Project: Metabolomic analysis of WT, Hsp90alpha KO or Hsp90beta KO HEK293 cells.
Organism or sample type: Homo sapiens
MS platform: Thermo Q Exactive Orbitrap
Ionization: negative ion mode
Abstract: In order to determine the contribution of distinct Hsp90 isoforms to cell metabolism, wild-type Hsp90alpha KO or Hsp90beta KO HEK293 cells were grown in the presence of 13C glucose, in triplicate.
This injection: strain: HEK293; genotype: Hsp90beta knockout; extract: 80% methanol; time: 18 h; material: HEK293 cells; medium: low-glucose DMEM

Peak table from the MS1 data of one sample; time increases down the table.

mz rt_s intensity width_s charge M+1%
444.069 917 8.8e4 13 - -
145.104 917 4.9e4 13 - -
145.093 917 4.8e4 19 - -
119.039 917 4.0e4 39 - -
304.079 919 3.4e5 14 1 11
154.928 919 2.2e5 126 - -
520.065 919 4.4e4 14 - -
286.068 921 4.9e4 15 - -
162.995 921 3.9e4 13 - -
141.092 921 3.6e4 196 - -
340.995 923 8.5e4 22 - -
121.031 923 7.2e4 257 - -
273.002 924 3.3e4 19 - -
279.022 925 3.6e4 15 - -
267.962 926 2.8e5 46 - -
264.952 926 1.9e5 45 - -
343.002 926 1.0e5 49 - -
191.013 926 9.2e4 15 - -
646.964 926 5.1e4 20 - -
543.966 928 1.5e5 19 - -
641.947 928 8.8e4 15 - -
443.021 928 6.6e4 20 - -
464.098 928 6.5e4 14 - -
619.966 928 6.5e4 18 - -
467.108 928 5.6e4 14 - -
302.487 928 5.2e4 23 - -
545.972 928 3.6e4 13 - -
119.031 928 3.5e4 41 - -
78.959 929 3.8e5 56 - -
447.034 929 2.8e5 18 - -
271.473 929 2.7e5 19 1 23
303.992 929 2.0e5 19 2 35
273.981 929 1.9e5 19 2 39
603.977 929 1.1e5 17 - -
548.982 929 9.1e4 18 - -
444.024 929 8.4e4 19 - -
301.984 929 7.6e4 19 - -
302.988 929 6.5e4 18 - -
546.976 929 3.2e4 14 - -
524.993 930 2.6e5 18 1 55
